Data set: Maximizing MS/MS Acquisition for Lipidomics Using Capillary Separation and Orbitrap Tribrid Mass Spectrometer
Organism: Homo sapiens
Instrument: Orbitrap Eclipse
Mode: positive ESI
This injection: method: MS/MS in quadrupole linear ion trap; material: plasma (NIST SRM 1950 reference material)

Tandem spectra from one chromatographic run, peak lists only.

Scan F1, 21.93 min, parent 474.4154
257.218, 100
439.463, 61
229.218, 17
285.119, 15
362.192, 13
418.267, 10
95.040, 9
158.943, 8
201.125, 7
70.964, 7
109.101, 7
183.186, 6
56.957, 6
81.035, 5
123.139, 5
236.171, 4
264.216, 4
256.840, 4
119.057, 4
59.983, 4
456.350, 4
133.135, 4

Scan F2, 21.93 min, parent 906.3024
109.128, 100
358.900, 56
589.931, 45
183.905, 40
429.011, 39
170.000, 38
225.006, 33
299.118, 26
355.290, 22
239.129, 22
166.916, 20
80.943, 19
814.486, 17
220.986, 17
590.378, 14
340.851, 14
341.335, 12
773.549, 11
267.245, 11
104.046, 10
354.884, 10
821.351, 10

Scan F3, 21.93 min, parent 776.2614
85.982, 100
183.998, 43
593.537, 26
68.998, 23
510.953, 15
216.132, 11
426.783, 10
146.958, 9
468.896, 9
542.891, 9
716.053, 9
717.393, 8
68.024, 8
384.702, 8
130.004, 7
514.817, 7
605.993, 6
441.757, 5
84.021, 5
95.045, 5
111.954, 5
87.042, 5

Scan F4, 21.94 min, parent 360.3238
228.983, 100
212.922, 30
279.110, 26
295.045, 26
305.071, 16
214.943, 15
196.893, 15
94.994, 9
231.125, 8
297.050, 7
249.088, 7
81.028, 6
128.970, 6
71.021, 5
185.178, 5
137.064, 5
199.027, 5
281.194, 5
135.096, 4
163.127, 4
210.917, 4
83.098, 4

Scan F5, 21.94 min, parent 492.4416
264.235, 100
236.124, 78
363.032, 54
74.081, 39
419.267, 20
96.937, 20
475.188, 17
71.021, 16
123.040, 16
165.038, 16
148.969, 14
346.345, 14
380.276, 13
429.249, 13
474.171, 12
193.991, 12
475.684, 12
314.215, 12
228.210, 12
291.354, 11
268.970, 11
436.141, 11

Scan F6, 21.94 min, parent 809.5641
184.051, 100
185.025, 16
86.019, 7
626.545, 5
791.651, 4
142.008, 4
750.625, 3
186.015, 3
579.487, 2
469.371, 2

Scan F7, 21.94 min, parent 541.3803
485.312, 100
429.349, 45
341.352, 8
373.169, 4

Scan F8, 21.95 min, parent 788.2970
310.241, 100
267.237, 70
184.077, 49
128.077, 28
95.083, 23
109.092, 20
85.118, 12
81.053, 12
788.294, 10
83.092, 10
315.281, 8
96.976, 8
70.990, 7
123.089, 6
111.081, 6
69.031, 6
266.146, 5
142.178, 5
137.118, 4
197.125, 4
588.174, 4
310.775, 4

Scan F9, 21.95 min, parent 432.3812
167.008, 100
119.153, 90
168.011, 45
135.089, 30
165.118, 28
166.057, 27
207.104, 20
71.050, 18
56.929, 17
193.087, 13
208.175, 12
151.071, 12
85.108, 11
179.104, 10
414.328, 9
221.042, 9
163.124, 8
194.168, 8
404.418, 7
95.072, 7
189.067, 7
222.053, 7

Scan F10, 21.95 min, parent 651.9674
551.961, 100
508.880, 65
524.871, 56
425.806, 49
510.002, 41
467.789, 35
440.864, 26
368.325, 24
355.898, 24
584.071, 20
383.807, 16
123.088, 15
567.283, 14
482.789, 12
402.090, 12
509.319, 11
556.943, 11
84.107, 9
567.822, 9
469.283, 9
399.726, 8
510.435, 8

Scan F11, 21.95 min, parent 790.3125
184.043, 100
490.039, 19
294.262, 14
534.008, 14
97.116, 11
86.029, 10
268.189, 9
83.038, 8
772.179, 8
95.132, 7
111.106, 6
85.081, 6
269.289, 5
534.834, 5
185.090, 5
127.982, 5
140.177, 5
328.185, 4
74.038, 4
526.406, 4
427.166, 4
68.986, 4

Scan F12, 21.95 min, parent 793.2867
86.024, 100
87.043, 37
184.094, 34
612.465, 19
68.934, 16
736.545, 13
70.076, 8
612.955, 7
201.002, 6
84.978, 5
130.064, 5
185.143, 5
777.157, 5
81.074, 5
122.035, 4
131.121, 4
112.030, 4
412.984, 4
744.137, 4
416.046, 4
84.031, 4
722.305, 4

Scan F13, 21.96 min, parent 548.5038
102.090, 100
493.312, 36
531.412, 24
103.109, 23
437.062, 15
513.372, 13
85.073, 11
137.155, 8
97.093, 6
381.125, 6
94.982, 6
124.991, 5
532.773, 5
184.124, 5
507.805, 5
205.047, 5
122.919, 5
439.210, 5
109.060, 4
81.037, 4
111.146, 4
131.023, 4

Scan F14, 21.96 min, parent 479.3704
142.043, 100
424.286, 61
184.077, 36
83.081, 34
339.377, 29
142.974, 28
297.010, 28
103.960, 27
373.000, 27
165.062, 24
241.057, 24
223.089, 23
462.481, 23
148.946, 22
240.000, 20
228.955, 19
303.134, 19
193.095, 19
420.301, 19
301.004, 18
224.107, 16
81.062, 16

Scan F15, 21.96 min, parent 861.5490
337.354, 100
339.348, 86
593.543, 69
717.516, 58
776.721, 51
776.409, 33
146.949, 29
263.286, 28
620.490, 26
184.202, 25
109.067, 23
414.189, 22
261.022, 22
801.622, 20
95.028, 18
618.790, 18
335.162, 17
81.044, 17
264.154, 16
154.839, 15
172.917, 15
571.827, 15

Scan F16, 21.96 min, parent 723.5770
381.382, 100
184.019, 65
603.581, 23
265.306, 23
135.090, 13
185.057, 12
97.135, 11
109.134, 8
81.100, 8
540.509, 7
95.036, 7
83.092, 5
664.475, 4
663.432, 3
123.142, 3
277.171, 3
111.112, 3
469.284, 3
368.167, 2
68.988, 2
66.905, 2
86.119, 2

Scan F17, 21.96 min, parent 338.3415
56.999, 100
283.285, 78
284.202, 75
97.130, 54
102.035, 53
69.025, 50
100.062, 48
70.974, 37
83.031, 29
209.984, 29
121.084, 29
85.072, 29
81.011, 28
84.069, 28
135.125, 27
212.983, 25
227.003, 24
109.080, 24
55.009, 22
70.026, 21
88.053, 21
267.123, 20

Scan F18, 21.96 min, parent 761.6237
184.094, 100
606.577, 19
341.275, 12
184.991, 12
339.358, 9
340.419, 8
605.504, 7
604.620, 5
340.102, 4
185.873, 3
240.295, 2

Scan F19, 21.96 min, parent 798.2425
184.032, 100
571.875, 14
573.006, 12
572.264, 9
185.115, 9
573.370, 7
86.089, 5
616.670, 4
712.491, 3
104.045, 3
739.642, 3
479.294, 3
469.501, 3
661.636, 3
573.681, 2

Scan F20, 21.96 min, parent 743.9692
538.957, 100
511.875, 93
621.027, 69
496.709, 50
412.764, 34
469.847, 32
489.935, 32
578.949, 25
454.793, 23
427.722, 20
620.636, 19
441.866, 17
429.157, 15
497.104, 15
184.079, 15
356.669, 12
483.763, 12
469.014, 11
525.814, 11
97.072, 10
384.829, 10
621.397, 10

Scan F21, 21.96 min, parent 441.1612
99.033, 100
352.103, 37
159.095, 28
381.252, 26
95.043, 17
315.340, 15
341.358, 14
385.210, 13
265.288, 12
356.757, 12
71.046, 12
123.158, 11
109.012, 10
69.031, 9
56.912, 9
181.115, 9
111.133, 9
83.079, 9
152.944, 8
121.140, 8
81.004, 8
66.922, 5

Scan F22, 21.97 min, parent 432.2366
166.997, 100
119.117, 95
168.052, 43
135.034, 38
165.024, 28
166.098, 27
207.099, 17
71.042, 16
193.052, 15
151.084, 15
56.980, 14
85.079, 13
208.094, 12
69.029, 11
414.473, 10
179.117, 9
221.119, 9
194.121, 9
404.397, 8
151.975, 7
111.140, 7
222.111, 7

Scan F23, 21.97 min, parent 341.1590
99.042, 100
73.009, 96
91.002, 84
325.001, 40
56.964, 24
71.040, 22
54.907, 19
95.070, 17
80.971, 11
109.077, 10
285.337, 9
82.956, 8
68.969, 7
145.044, 7
137.125, 6
229.184, 6
189.052, 6
111.152, 5
187.191, 5
176.983, 5
201.215, 5
269.238, 5

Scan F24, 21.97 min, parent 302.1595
99.035, 100
213.112, 13
141.051, 8
54.928, 8
202.096, 6
123.072, 5
162.111, 4
255.896, 4
133.048, 4
163.010, 4
57.003, 3
93.118, 3
95.045, 3
284.200, 3
145.124, 3
203.172, 3
107.105, 3
165.094, 3
267.125, 2
241.940, 2
66.998, 2
246.064, 2

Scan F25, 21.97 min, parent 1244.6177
469.416, 100
571.896, 44
520.805, 23
828.906, 19
619.195, 16
798.230, 15
572.277, 14
1141.375, 13
833.561, 12
1084.368, 11
442.991, 11
620.744, 10
776.427, 10
651.881, 10
1113.436, 10
196.986, 9
437.133, 9
86.091, 8
1016.253, 8
920.865, 8
322.257, 8
185.863, 8

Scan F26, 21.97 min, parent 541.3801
314.278, 100
486.396, 87
430.344, 29
483.262, 13
485.398, 13
429.217, 10
104.126, 9
197.127, 7
71.065, 6
95.083, 6
61.928, 6
85.100, 6
507.331, 5
242.996, 5
57.004, 5
97.055, 5
290.017, 5
184.086, 4
272.254, 4
82.997, 4
341.293, 3
68.944, 3

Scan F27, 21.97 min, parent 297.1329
227.032, 100
56.968, 48
54.948, 43
69.004, 34
91.095, 27
72.974, 26
224.950, 24
83.091, 22
81.018, 22
133.085, 21
282.950, 21
228.983, 18
97.004, 17
225.916, 14
71.033, 13
85.039, 11
123.003, 10
121.123, 10
93.018, 10
280.991, 8
237.129, 8
73.950, 7

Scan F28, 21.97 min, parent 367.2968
197.085, 100
57.023, 17
349.308, 12
244.012, 9
311.275, 8
82.996, 7
97.123, 7
68.983, 6
81.094, 6
109.019, 6
58.923, 6
70.987, 6
310.941, 5
111.139, 5
159.111, 5
254.959, 5
339.161, 5
85.062, 5
227.130, 5
95.122, 4
331.405, 4
121.096, 4

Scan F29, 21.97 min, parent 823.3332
128.133, 100
184.145, 65
85.060, 55
267.329, 27
489.942, 20
640.624, 15
100.124, 14
116.068, 13
576.079, 11
185.057, 11
772.393, 7
84.065, 6
588.156, 6
111.046, 5
533.925, 5
142.162, 5
86.116, 4
130.142, 4
534.315, 3
73.945, 3
590.181, 3
71.054, 3

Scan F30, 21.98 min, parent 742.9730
619.711, 100
538.090, 68
453.847, 41
546.741, 37
495.724, 32
510.783, 31
146.949, 27
399.331, 24
468.794, 23
524.922, 20
355.669, 17
725.204, 17
425.956, 13
183.912, 12
482.839, 12
286.249, 12
338.989, 11
411.369, 11
618.851, 11
425.037, 10
511.725, 9
617.300, 8

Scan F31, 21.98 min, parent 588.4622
142.016, 100
429.394, 78
458.317, 30
514.453, 29
128.068, 26
87.982, 23
570.290, 21
164.967, 15
177.065, 14
457.318, 12
348.173, 10
246.131, 10
444.234, 9
123.001, 8
457.670, 8
284.265, 8
514.849, 8
544.125, 7
97.073, 7
162.988, 7
427.276, 6
335.060, 6

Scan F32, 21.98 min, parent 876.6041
262.239, 100
516.581, 68
599.565, 49
184.056, 34
534.550, 34
250.258, 30
693.614, 18
280.207, 17
305.912, 13
87.050, 13
504.535, 12
681.500, 9
577.368, 9
518.475, 8
550.308, 8
272.176, 8
693.235, 7
696.514, 7
450.446, 7
104.138, 6
577.805, 6
574.421, 6

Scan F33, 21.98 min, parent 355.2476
355.250, 100
285.041, 81
91.054, 60
73.022, 56
56.938, 19
268.951, 17
249.152, 11
267.158, 10
187.011, 10
122.923, 6
97.072, 6
165.145, 6
242.915, 5
337.259, 4
303.053, 4
84.973, 4
299.160, 4
71.010, 4
277.097, 4
109.000, 4
81.010, 4
111.068, 4

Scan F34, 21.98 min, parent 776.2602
594.496, 100
85.948, 66
184.023, 47
718.483, 43
146.927, 33
511.990, 28
717.118, 23
579.825, 22
572.554, 15
87.024, 15
543.997, 12
384.708, 12
68.936, 12
469.803, 11
515.907, 11
607.016, 11
441.947, 10
184.981, 10
593.564, 10
129.980, 9
484.933, 9
510.911, 9

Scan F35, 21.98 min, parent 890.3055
589.967, 100
872.311, 43
634.267, 38
633.952, 31
805.643, 25
294.146, 17
97.110, 16
84.989, 15
512.502, 14
183.958, 13
182.067, 12
341.239, 11
788.297, 11
737.708, 10
689.992, 10
277.963, 10
439.415, 9
147.027, 9
635.709, 9
844.329, 9
556.622, 8
622.542, 8

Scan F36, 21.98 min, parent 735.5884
368.326, 100
183.984, 39
611.442, 9
123.164, 9
311.199, 9
168.153, 8
368.987, 5
184.936, 5
676.738, 5
104.080, 4
86.105, 3
80.929, 3
705.534, 3
133.093, 2
585.390, 2
605.455, 2
469.055, 2

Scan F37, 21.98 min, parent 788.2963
128.047, 100
268.264, 44
85.027, 40
267.261, 33
184.092, 30
129.130, 24
311.268, 23
310.347, 18
84.009, 12
588.176, 11
109.117, 10
589.198, 9
100.071, 8
86.115, 7
311.811, 6
95.063, 6
81.031, 6
591.170, 6
185.017, 6
490.936, 6
266.947, 5
70.938, 5

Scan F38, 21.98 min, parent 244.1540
54.896, 100
83.087, 94
159.928, 44
72.893, 27
216.061, 23
187.982, 20
112.055, 14
226.137, 14
57.038, 10
97.083, 9
84.969, 9
157.872, 9
227.072, 9
109.122, 8
130.042, 8
144.085, 7
180.021, 7
149.066, 7
111.093, 7
139.044, 6
80.981, 6
162.110, 6

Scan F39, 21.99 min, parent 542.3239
542.331, 100
314.358, 46
486.384, 43
430.254, 13
485.357, 5
483.344, 4
429.179, 4
243.006, 3
61.946, 3
315.070, 2
290.067, 2
70.956, 2
270.984, 2
184.119, 2
197.210, 2
111.071, 1
109.051, 1
123.056, 1
341.397, 1
57.074, 1
85.077, 1
68.969, 1

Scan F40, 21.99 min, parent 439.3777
439.378, 100
56.925, 19
379.227, 16
127.048, 12
95.113, 11
109.118, 11
71.062, 10
85.059, 9
81.103, 9
83.087, 8
383.258, 7
67.016, 4
97.075, 4
123.072, 4
183.144, 3
421.270, 3
239.303, 3
215.090, 3
327.039, 3
155.062, 3
137.074, 2
159.034, 2

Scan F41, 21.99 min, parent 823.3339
184.068, 100
128.059, 74
85.052, 35
268.291, 20
129.073, 13
556.370, 13
267.224, 13
86.087, 12
641.571, 12
680.406, 11
100.064, 11
489.916, 9
773.315, 9
577.153, 7
73.975, 7
765.624, 7
111.068, 7
533.800, 5
588.122, 5
739.609, 5
94.997, 5
84.096, 4

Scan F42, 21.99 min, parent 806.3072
184.070, 100
128.078, 64
85.062, 35
185.052, 34
268.281, 17
128.985, 15
267.219, 15
490.184, 13
100.090, 12
186.072, 11
222.033, 8
84.042, 8
116.135, 7
73.907, 7
71.014, 6
491.158, 6
469.284, 5
81.058, 5
470.428, 4
82.014, 4
579.416, 4
83.064, 4

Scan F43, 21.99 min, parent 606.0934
128.031, 100
85.066, 48
100.040, 11
66.975, 10
111.050, 5
82.052, 3
84.120, 3
61.886, 3
184.008, 2

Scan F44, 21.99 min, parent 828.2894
629.117, 100
628.093, 79
184.043, 24
599.226, 6
570.863, 6
166.091, 6
600.068, 6
627.642, 5
123.044, 5
570.036, 5
811.340, 4
556.941, 4
81.037, 3
86.086, 3
629.968, 3
555.744, 3
556.170, 3

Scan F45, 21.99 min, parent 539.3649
483.353, 100
427.242, 17

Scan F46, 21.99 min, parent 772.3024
184.047, 100
490.100, 23
534.056, 8
268.273, 7
239.014, 6
225.038, 5
294.353, 4
149.046, 4
97.060, 4
299.041, 4
86.052, 3
83.054, 3
221.100, 3
68.975, 2
295.272, 2

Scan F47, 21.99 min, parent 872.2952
184.119, 100
590.006, 97
268.311, 23
634.069, 22
83.113, 20
184.963, 19
97.103, 14
294.241, 13
186.047, 11
86.006, 7
125.981, 6
85.053, 5
73.963, 5
746.007, 3
828.480, 3
140.156, 3
168.156, 3
816.290, 3
540.961, 2
601.364, 2
590.783, 2
614.044, 2

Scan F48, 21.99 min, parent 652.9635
553.931, 100
581.227, 64
637.288, 44
511.956, 40
427.815, 40
469.913, 35
527.005, 28
385.797, 22
585.978, 20
442.806, 17
357.765, 14
468.999, 11
485.991, 11
372.816, 9
527.615, 9
525.297, 9
484.664, 8
427.220, 8
385.404, 7
517.001, 7
502.664, 6
72.997, 6

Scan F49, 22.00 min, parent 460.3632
384.341, 100
159.008, 89
195.072, 68
149.065, 53
226.965, 44
167.018, 35
160.101, 32
151.016, 30
239.134, 29
225.042, 28
443.234, 27
71.029, 22
405.361, 20
85.003, 16
298.927, 16
301.122, 15
83.077, 15
97.028, 14
241.158, 14
222.954, 13
300.788, 13
81.029, 12

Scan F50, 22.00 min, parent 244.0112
83.087, 100
54.951, 69
216.047, 20
73.032, 19
159.803, 19
226.146, 18
187.907, 12
160.124, 6
111.917, 6
57.010, 6
202.003, 6
131.972, 6
140.995, 6
85.094, 6
103.039, 5
123.083, 5
70.969, 5
113.880, 5
130.086, 5
117.058, 5
169.984, 4
214.158, 4

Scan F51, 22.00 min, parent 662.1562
184.048, 100
81.092, 65
510.867, 52
537.980, 47
123.127, 39
619.847, 37
495.850, 36
411.775, 32
453.789, 25
468.677, 23
426.776, 23
166.036, 21
202.125, 20
66.963, 19
398.743, 11
524.868, 8
482.811, 7
440.937, 7
355.874, 6
399.679, 6
620.189, 6
467.830, 6

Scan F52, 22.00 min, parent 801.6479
618.497, 100
183.981, 61
742.512, 40
146.960, 20
86.109, 19
596.535, 11
617.508, 11
741.339, 4
619.051, 3
71.078, 2

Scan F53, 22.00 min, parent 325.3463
56.922, 100
83.068, 58
97.040, 39
69.011, 38
70.990, 34
307.207, 33
85.053, 33
95.110, 27
111.076, 21
54.962, 17
213.123, 16
123.146, 16
109.003, 15
80.962, 14
265.148, 14
149.064, 12
269.158, 11
283.289, 11
181.009, 11
66.932, 9
99.077, 8
223.045, 8

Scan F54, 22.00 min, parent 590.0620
86.014, 100
130.130, 75
69.007, 31
490.211, 25
357.673, 20
68.003, 19
441.782, 15
73.974, 15
489.794, 13
533.968, 13
546.131, 13
534.292, 11
112.035, 10
372.871, 9
440.893, 9
414.872, 7
545.659, 7
356.685, 7
372.451, 6
456.938, 6
441.275, 5
484.092, 5

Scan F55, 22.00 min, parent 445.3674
139.108, 100
203.090, 68
445.367, 55
165.107, 44
307.333, 40
204.087, 39
359.043, 36
83.082, 36
149.119, 33
69.029, 33
56.984, 31
97.109, 31
71.042, 29
95.083, 29
111.097, 29
193.063, 25
289.338, 25
163.153, 20
123.128, 20
109.142, 18
185.123, 18
417.438, 18

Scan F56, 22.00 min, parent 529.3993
184.028, 100
511.423, 21
86.110, 5
473.311, 4
346.156, 3
469.357, 2
417.205, 2
257.953, 2

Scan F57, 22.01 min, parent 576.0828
116.112, 100
73.952, 40
490.066, 25
464.215, 14
184.108, 14
104.021, 7
463.227, 6
531.877, 5
534.122, 4
520.279, 3
532.242, 3
102.082, 3
402.112, 2
484.915, 2
427.803, 2
533.753, 2

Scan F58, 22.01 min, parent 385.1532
227.063, 100
225.040, 56
240.951, 34
301.074, 33
223.058, 32
239.084, 31
331.016, 26
226.115, 22
149.028, 22
166.971, 20
165.135, 19
90.991, 17
72.966, 16
299.144, 16
151.156, 15
221.073, 15
169.072, 15
331.390, 13
296.977, 10
297.341, 9
298.698, 8
275.170, 8

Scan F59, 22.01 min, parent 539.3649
340.358, 100
484.365, 94
428.266, 18
123.091, 16
283.248, 12
483.386, 9
366.256, 5
427.284, 5
300.369, 4
81.061, 3
301.058, 3
482.953, 2

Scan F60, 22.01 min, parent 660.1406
182.152, 100
535.915, 52
121.117, 46
508.915, 43
164.084, 40
97.964, 37
618.041, 32
451.713, 30
153.954, 26
83.082, 23
93.014, 23
138.109, 22
409.650, 22
114.015, 21
184.013, 20
70.000, 18
493.903, 17
466.704, 16
100.032, 14
438.810, 14
126.117, 12
423.460, 12

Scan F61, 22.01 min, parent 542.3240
183.995, 100
104.124, 64
485.191, 24
488.383, 12
526.340, 9
432.341, 7
471.273, 6
86.040, 5
487.511, 4
509.350, 4
415.108, 4
484.376, 3
244.879, 2
315.223, 2
97.045, 2
462.101, 2
170.988, 2
486.898, 2

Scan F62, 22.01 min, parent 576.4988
464.332, 100
184.065, 81
279.311, 38
520.387, 36
104.070, 32
95.043, 26
559.737, 17
541.436, 16
81.023, 15
123.166, 13
202.128, 13
137.094, 12
84.953, 12
558.741, 11
463.034, 11
67.003, 11
109.146, 10
86.084, 10
405.338, 9
116.000, 9
97.051, 9
482.316, 9

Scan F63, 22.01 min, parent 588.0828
84.112, 100
128.068, 95
544.149, 28
371.031, 6
142.048, 6
428.836, 5
397.751, 5
429.471, 5
514.364, 5
439.798, 5
440.163, 4
354.695, 4
471.828, 4
513.941, 4
406.225, 4
429.872, 3
247.275, 3
401.805, 3
314.221, 3
449.069, 3
454.946, 3
386.987, 3
